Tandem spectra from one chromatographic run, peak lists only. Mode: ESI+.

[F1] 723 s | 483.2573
70.068:110 99.083:105 116.071:542 171.075:310 173.083:285 173.095:251 183.144:178 189.091:999 221.096:156 226.126:158 256.159:168 268.171:258 285.134:178 301.161:137 357.165:149 385.283:103 408.264:425 438.240:496 439.187:110 442.237:442 456.250:112 467.692:228

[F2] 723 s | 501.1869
70.064:162 120.079:425 145.096:199 177.101:452 178.106:220 189.083:574 299.053:302 326.107:210 356.073:293 369.125:168 371.143:841 377.130:999 390.150:230 393.160:231 399.130:233 419.167:636 429.152:503 457.175:332 468.113:168 470.185:168 472.703:169 501.187:674

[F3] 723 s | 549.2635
70.066:51 127.092:52 155.081:89 256.131:88 263.140:999 269.130:48 303.123:32 320.163:390 320.190:41 384.180:51 403.193:37 421.204:153 441.791:38 474.252:30 487.224:30 511.386:41 513.267:62 521.242:31 531.248:63 531.269:53 545.323:36 549.264:222

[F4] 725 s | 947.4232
171.077:145 189.088:284 254.119:119 272.127:195 284.162:311 302.172:97 448.219:168 460.254:193 472.243:999 476.219:97 488.250:287 527.282:217 537.271:402 544.276:148 555.281:528 713.364:137 725.351:184 731.374:264 741.364:846 743.358:802 759.367:939 929.441:149

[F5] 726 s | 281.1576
87.045:999 89.060:45 133.082:72 133.090:33 149.023:37 150.029:82 151.028:72 177.104:16 202.111:17 212.124:36 218.095:27 235.019:77 236.081:85 263.097:329 263.129:20 263.207:50 281.155:315

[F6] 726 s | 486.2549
86.060:117 86.096:249 171.070:135 242.104:117 242.151:187 244.122:137 272.163:124 284.169:158 285.189:216 364.186:119 383.692:147 405.877:419 406.211:176 409.170:133 425.219:309 437.226:105 442.238:999 443.188:178 443.249:316 462.252:141 468.220:183 468.247:108

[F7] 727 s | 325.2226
110.071:117 123.117:46 138.062:34 145.050:25 188.165:70 193.139:26 202.106:108 203.117:19 223.156:150 243.153:21 251.145:47 251.156:69 279.108:31 281.092:24 284.106:55 284.186:32 284.687:24 285.195:36 302.190:26 303.198:21 307.160:27 325.223:999

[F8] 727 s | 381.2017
102.092:138 123.117:241 143.094:180 145.049:117 184.136:114 188.129:603 193.139:347 202.107:999 227.141:103 245.150:209 284.189:261 284.687:296 285.188:214 302.200:319 317.884:133 324.222:160 327.230:110 334.729:269 335.235:108 345.185:101 345.242:258 381.204:389

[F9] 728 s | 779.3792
155.083:345 226.117:407 244.128:450 301.154:444 323.212:245 339.162:277 380.232:297 396.187:402 408.223:466 493.261:211 497.209:189 497.268:245 548.323:223 574.281:228 598.277:274 638.291:219 651.344:999 652.345:432 652.368:189 667.362:219 722.359:193 779.380:626

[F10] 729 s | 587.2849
70.066:23 127.086:110 155.080:96 171.077:31 189.083:23 263.140:217 268.112:21 268.145:40 286.148:27 297.161:23 325.151:89 325.173:22 326.091:26 327.101:31 422.208:34 433.210:314 467.182:26 472.212:21 530.269:169 569.254:56 569.284:47 587.284:999

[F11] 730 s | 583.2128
184.171:56 202.108:52 216.124:146 284.182:21 285.184:29 298.195:22 298.208:23 305.087:30 325.725:55 334.729:67 375.769:80 385.266:26 391.749:41 426.278:44 432.785:104 476.320:170 476.827:21 485.292:65 533.335:107 565.209:999 567.366:39 583.213:139

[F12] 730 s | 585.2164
184.177:12 189.087:9 202.108:10 261.128:15 280.098:12 281.103:13 284.184:18 285.189:13 325.095:180 329.107:26 343.097:9 415.189:13 434.287:10 477.698:12 485.290:13 485.375:12 565.174:13 565.210:15 567.207:174 567.286:10 573.292:13 585.210:999

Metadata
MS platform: TripleTOF 5600
Preparation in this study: Cell-free supernatant lyophilized, extracted with cold acetone, resuspended in water:acetonitrile 95:5. Phenyl-Hexyl nanoLC, TripleTOF 5600+ ESI positive, data-dependent acquisition.
Material: culture medium
Run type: medium control
Treatment: 1 M NaCl (optimal)
Method: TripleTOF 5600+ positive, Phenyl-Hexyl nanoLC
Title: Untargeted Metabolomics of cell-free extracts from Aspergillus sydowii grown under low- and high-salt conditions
